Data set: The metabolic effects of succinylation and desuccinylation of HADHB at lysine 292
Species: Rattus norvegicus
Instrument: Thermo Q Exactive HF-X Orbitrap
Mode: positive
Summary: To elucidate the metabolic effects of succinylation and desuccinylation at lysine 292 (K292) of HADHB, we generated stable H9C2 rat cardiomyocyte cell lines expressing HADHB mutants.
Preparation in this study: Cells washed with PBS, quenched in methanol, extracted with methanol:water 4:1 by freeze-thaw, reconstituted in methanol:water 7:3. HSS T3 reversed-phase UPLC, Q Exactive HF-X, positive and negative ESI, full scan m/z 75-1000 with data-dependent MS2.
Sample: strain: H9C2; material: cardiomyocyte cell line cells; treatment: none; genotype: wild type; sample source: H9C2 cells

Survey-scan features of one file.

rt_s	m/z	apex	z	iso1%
357	420.198	3.1e6	-	-
357	225.196	3.1e6	-	-
357	522.229	2.9e6	-	-
357	718.583	2.3e6	-	-
357	275.164	2.0e6	-	-
357	726.537	1.8e6	-	-
357	251.201	1.2e6	-	-
357	309.205	1.1e6	-	-
357	93.141	9.7e5	-	-
357	97.065	6.1e6	-	-
357	109.065	5.3e6	-	-
357	274.224	4.3e6	-	-
357	706.601	2.7e6	-	-
358	80.050	1.0e7	-	-
358	551.291	5.2e6	1	43
358	145.101	4.7e6	-	-
358	172.170	4.5e6	-	-
358	233.154	3.6e6	-	-
358	161.132	2.5e6	-	-
358	205.123	2.0e6	-	-
358	201.164	1.9e6	-	-
358	110.024	1.8e6	-	-
358	525.304	1.5e6	-	-
358	249.184	1.5e6	-	-
358	99.081	1.3e6	-	-
358	93.069	1.3e6	-	-
358	526.378	1.2e6	-	-
359	847.609	1.0e7	1	74
359	91.846	1.0e7	-	-
359	789.612	8.8e6	1	54
359	245.153	8.5e6	1	28
359	89.820	6.5e6	-	-
359	217.189	6.4e6	-	-
359	91.739	6.2e6	-	-
359	435.301	6.1e6	1	46
359	94.322	5.7e6	-	-
359	267.163	5.6e6	-	-
359	413.320	5.5e6	-	-
359	247.168	5.2e6	-	-
359	91.850	5.0e6	-	-
359	177.091	4.7e6	-	-
359	429.341	4.5e6	-	-
359	89.823	4.4e6	-	-
359	205.086	4.4e6	-	-
359	163.141	4.3e6	-	-
359	821.611	4.1e6	-	-
359	355.264	4.0e6	-	-
359	91.958	3.8e6	-	-
359	340.271	3.8e6	-	-
359	206.402	3.8e6	-	-
359	94.326	3.7e6	-	-
359	216.182	3.6e6	-	-
359	261.185	3.6e6	-	-
359	93.627	3.5e6	-	-
359	259.169	3.5e6	-	-
359	323.267	3.4e6	-	-
359	313.215	3.4e6	-	-
359	357.275	3.2e6	-	-
359	347.147	3.0e6	-	-
359	720.552	3.0e6	-	-
359	231.204	2.9e6	-	-
359	115.054	2.9e6	-	-
359	159.117	2.8e6	-	-
359	486.374	2.7e6	-	-
359	206.653	2.7e6	-	-
359	93.738	2.6e6	-	-
359	243.204	2.3e6	-	-
359	128.062	2.3e6	-	-
359	488.350	2.3e6	-	-
359	107.588	2.1e6	-	-
359	90.071	2.1e6	-	-
359	127.112	2.1e6	-	-
359	199.148	2.0e6	-	-
359	94.574	2.0e6	-	-
359	207.138	1.9e6	-	-
359	89.569	1.8e6	-	-
359	108.045	1.6e6	-	-
359	258.228	1.6e6	-	-
359	131.086	1.5e6	-	-
359	452.278	1.3e6	-	-
360	225.148	3.8e6	-	-
360	373.274	3.1e6	-	-
360	273.186	2.9e6	-	-
360	247.133	2.9e6	-	-
360	502.367	2.6e6	-	-
360	107.584	1.9e6	-	-
360	249.135	1.7e6	-	-
360	193.123	1.7e6	-	-
360	90.074	1.5e6	-	-
360	332.316	1.1e6	-	-
360	128.143	3.3e6	-	-
360	383.171	3.3e6	-	-
360	510.267	2.8e6	-	-
360	246.650	2.8e6	-	-
360	259.236	2.7e6	-	-
360	747.575	2.4e6	-	-
360	232.169	2.1e6	-	-
360	518.286	1.9e6	-	-
361	249.149	4.7e6	-	-
361	217.159	4.2e6	-	-
361	405.153	4.2e6	-	-
361	224.020	2.1e6	-	-
361	231.138	1.3e6	-	-
362	275.186	3.8e6	-	-
362	177.127	3.3e6	-	-
362	141.091	2.9e6	-	-
362	223.170	2.2e6	-	-
362	473.354	2.1e6	-	-
362	249.206	2.1e6	-	-
362	297.168	1.8e6	-	-
362	267.666	1.5e6	-	-
362	521.288	1.4e6	-	-
362	271.187	1.3e6	-	-
362	114.055	1.2e6	-	-
362	136.940	9.8e5	-	-
362	98.060	9.5e5	-	-
363	511.296	7.8e6	1	38
363	233.118	6.9e6	-	-
363	538.351	6.0e6	-	-
363	242.284	2.7e6	-	-
363	168.138	2.4e6	-	-
363	379.027	1.9e6	-	-
363	144.982	1.8e6	-	-
363	101.071	1.4e6	-	-
363	219.138	1.4e6	-	-
363	241.180	1.3e6	-	-
363	129.128	1.2e6	-	-
363	363.330	1.1e6	-	-
363	325.168	4.3e6	2	37
363	706.606	3.5e6	-	-
363	237.149	3.1e6	-	-
363	278.175	2.0e6	-	-
363	113.035	1.4e6	-	-
363	140.068	1.3e6	-	-
363	649.327	1.3e6	-	-
363	345.265	1.2e6	-	-
363	625.518	1.1e6	-	-
363	99.045	9.0e5	-	-
363	293.210	7.9e5	-	-
364	447.200	2.4e6	-	-
364	721.559	2.0e6	-	-
364	254.174	1.8e6	-	-
364	250.178	1.7e6	-	-
364	130.159	1.1e6	-	-
364	424.245	1.0e6	-	-
364	307.189	8.9e5	-	-
364	121.028	7.9e5	-	-
365	512.334	2.4e6	-	-
365	610.186	1.3e6	-	-
365	203.180	1.3e6	-	-
365	326.215	1.2e6	-	-
365	177.164	1.1e6	-	-
365	151.097	9.6e5	-	-
366	280.264	6.2e6	-	-
366	298.273	6.2e6	1	17
366	344.262	3.6e6	-	-
366	560.336	3.1e6	1	32
366	369.352	3.1e6	1	35
366	196.134	1.6e6	-	-
366	166.123	1.4e6	-	-
366	122.060	1.1e6	-	-
366	335.222	9.9e5	-	-
366	126.055	9.6e5	-	-
366	317.211	9.2e5	-	-
366	283.190	9.1e5	-	-
366	258.206	4.1e6	-	-
366	286.274	2.8e6	-	-
366	534.317	2.1e6	-	-
366	226.180	1.9e6	-	-
366	353.232	1.8e6	-	-
366	265.180	1.1e6	-	-
366	311.221	8.4e5	-	-
367	299.305	4.2e6	-	-
367	291.252	1.9e6	-	-
367	277.143	1.2e6	-	-
367	352.306	1.0e6	-	-
367	149.096	1.0e6	-	-
367	142.123	1.0e6	-	-
367	171.076	9.9e5	-	-
367	167.106	8.5e5	-	-
368	454.292	4.5e6	1	27
368	242.211	1.0e6	-	-
368	277.179	1.0e6	-	-
368	537.340	9.5e5	-	-
368	260.132	8.3e5	-	-
369	217.122	6.9e6	-	-
369	718.584	5.1e6	-	-
369	584.332	2.2e6	-	-
369	586.347	1.6e6	-	-
369	320.259	1.5e6	-	-
369	191.107	1.1e6	-	-
369	200.237	8.3e5	-	-
369	89.024	7.5e5	-	-
369	123.117	3.4e6	-	-
369	301.083	2.4e6	-	-
369	192.138	2.4e6	-	-
369	562.349	2.0e6	-	-
369	169.122	2.0e6	-	-
369	268.263	1.7e6	-	-
369	554.347	1.3e6	-	-
369	471.227	1.3e6	-	-
369	599.323	9.3e5	-	-
369	542.287	9.1e5	-	-
369	133.106	8.8e5	-	-
369	300.308	8.4e5	-	-
369	110.025	8.1e5	-	-
370	475.238	9.1e6	1	32
370	267.195	2.4e6	-	-
370	95.061	1.7e6	-	-
370	315.143	1.4e6	-	-
370	134.069	1.0e6	-	-
370	581.311	1.0e6	-	-
370	498.282	9.8e5	-	-
370	95.044	7.9e5	-	-
371	478.293	1.6e6	-	-
371	462.299	1.3e6	-	-
371	424.224	1.2e6	-	-
371	223.096	1.2e6	-	-
371	195.123	1.1e6	-	-
371	146.096	1.1e6	-	-
371	91.505	1.0e6	-	-
371	88.073	7.9e5	-	-
371	496.304	7.5e5	-	-
372	704.525	1.9e6	-	-
372	302.271	1.8e6	-	-
372	120.966	1.6e6	-	-
372	291.159	1.5e6	-	-
372	143.034	9.0e5	-	-
372	213.149	8.9e5	-	-
372	275.162	3.8e6	-	-
372	769.552	1.2e6	-	-
372	179.107	8.1e5	-	-
373	270.207	8.8e6	1	16
373	275.186	4.6e6	-	-
373	113.060	3.8e6	-	-
373	339.290	3.0e6	1	25
373	432.240	3.0e6	-	-
373	460.270	1.9e6	-	-
373	338.177	1.9e6	-	-
373	274.092	1.5e6	-	-
373	249.112	1.3e6	-	-
373	281.138	1.1e6	-	-
373	199.148	7.5e5	-	-
374	96.922	1.2e6	-	-
374	83.067	1.2e6	-	-
374	370.296	1.2e6	-	-
374	165.091	7.6e5	-	-
375	260.238	1.8e6	-	-
375	112.896	1.2e6	-	-
375	412.249	1.1e6	-	-
375	286.311	4.3e6	-	-
375	346.332	4.1e6	-	-
375	498.318	3.2e6	-	-
375	372.243	2.5e6	-	-
375	102.067	8.6e5	-	-
375	385.346	8.1e5	-	-
376	303.174	7.3e6	1	15
376	341.305	3.1e6	-	-
376	311.187	1.0e6	-	-
376	121.028	9.8e5	-	-
376	225.185	8.7e5	-	-
377	516.310	5.3e6	1	27
377	231.138	4.8e6	-	-
377	251.000	3.3e6	-	-
377	249.149	3.2e6	-	-
377	540.367	3.2e6	-	-
377	527.317	2.1e6	-	-
377	458.210	2.1e6	-	-
377	235.133	1.7e6	-	-
377	80.948	1.4e6	-	-
377	295.227	1.3e6	-	-
377	482.361	1.1e6	-	-
377	193.123	1.1e6	-	-
377	793.567	1.0e6	-	-
377	532.307	1.0e6	-	-
377	464.313	9.8e5	-	-
377	239.201	9.2e5	-	-
378	331.002	8.7e6	-	-
378	717.597	6.2e6	-	-
378	258.280	5.3e6	-	-
378	361.299	4.7e6	1	31
378	252.997	3.0e6	-	-
378	438.352	1.8e6	-	-
378	277.179	1.4e6	-	-
378	207.174	1.2e6	-	-
378	93.141	1.1e6	-	-
378	438.264	1.0e6	-	-
378	221.189	1.0e6	-	-
378	174.992	9.7e5	-	-
378	147.080	6.1e6	-	-
378	237.184	5.0e6	-	-
378	302.214	4.9e6	-	-
378	255.195	3.6e6	-	-
378	272.222	1.1e6	-	-
378	740.516	1.1e6	-	-
378	150.027	1.1e6	-	-
379	212.201	3.3e6	-	-
379	368.110	2.5e6	-	-
379	309.206	2.4e6	-	-
379	195.065	1.4e6	-	-
379	324.198	1.1e6	-	-
379	81.045	8.5e5	-	-
380	526.317	6.1e6	-	-
380	780.549	6.1e6	-	-
380	528.309	4.2e6	-	-
380	749.530	3.7e6	-	-
380	229.086	3.1e6	-	-
380	453.188	2.3e6	-	-
380	769.563	2.0e6	-	-
380	201.148	1.4e6	-	-
380	692.515	1.3e6	-	-
380	177.091	1.1e6	-	-
380	155.107	1.1e6	-	-
380	514.288	1.0e6	-	-
380	112.051	8.5e5	-	-
381	448.231	6.6e6	1	30
381	538.350	2.8e6	-	-
381	343.285	2.0e6	-	-
381	77.540	1.5e6	-	-
381	315.141	1.5e6	-	-
381	476.369	1.5e6	-	-
381	413.196	1.4e6	-	-
381	818.598	1.2e6	-	-
381	341.154	1.2e6	-	-
381	279.232	8.7e5	-	-
381	78.503	8.0e5	-	-
381	426.259	1.1e7	1	21
381	105.070	7.7e6	-	-
381	279.122	3.1e6	-	-
381	219.138	3.0e6	-	-
381	777.565	2.8e6	-	-
381	771.573	1.9e6	-	-
381	146.096	1.6e6	-	-
381	77.542	1.2e6	-	-
381	734.646	9.0e5	-	-
382	524.301	7.9e6	1	31
382	717.588	6.7e6	-	-
382	778.571	6.2e6	1	50
382	744.557	5.3e6	1	58
382	794.600	4.7e6	-	-
382	195.138	4.2e6	-	-
382	338.196	4.1e6	-	-
382	117.074	3.8e6	-	-
382	295.260	3.2e6	-	-
382	117.079	3.2e6	-	-
382	320.259	3.2e6	-	-
382	420.341	2.9e6	-	-
382	733.621	2.9e6	-	-
382	467.331	2.6e6	-	-
382	450.261	2.3e6	-	-
382	270.279	1.5e6	-	-
382	190.150	1.5e6	-	-
382	127.112	1.2e6	-	-
382	81.505	1.2e6	-	-
383	490.290	1.0e7	1	31
383	117.070	4.3e6	-	-
383	728.560	3.4e6	-	-
383	811.665	3.2e6	-	-
383	796.587	2.7e6	-	-
383	837.617	2.6e6	-	-
383	115.087	2.1e6	-	-
383	274.145	2.1e6	-	-
383	814.628	2.0e6	-	-
383	487.297	1.8e6	-	-
383	508.373	1.8e6	-	-
383	450.296	1.7e6	-	-
383	78.285	1.6e6	-	-
383	742.532	1.4e6	-	-
383	161.132	1.4e6	-	-
383	117.325	1.2e6	-	-
384	453.165	9.7e6	1	28
384	107.086	8.1e6	-	-
384	331.093	7.7e6	-	-
384	531.274	7.6e6	-	-
384	846.444	6.4e6	-	-
384	719.583	6.1e6	-	-
384	115.054	5.4e6	-	-
384	103.800	3.5e6	-	-
384	397.201	3.4e6	-	-
384	106.065	2.6e6	-	-
384	890.680	2.3e6	-	-
384	691.558	2.2e6	-	-
384	215.107	2.0e6	-	-
384	813.692	1.7e6	-	-
384	700.527	1.7e6	-	-
384	761.672	1.4e6	-	-
384	144.081	1.3e6	-	-
384	583.325	1.2e6	-	-
384	78.287	1.1e6	-	-
384	776.552	6.4e6	1	44
384	768.556	5.7e6	-	-
384	299.149	5.3e6	-	-
384	272.295	5.1e6	-	-
384	794.612	4.7e6	-	-
384	721.560	4.0e6	-	-
384	774.538	3.2e6	-	-
384	267.158	3.0e6	-	-
384	832.578	2.3e6	-	-
384	723.520	2.3e6	-	-
384	295.119	2.2e6	-	-
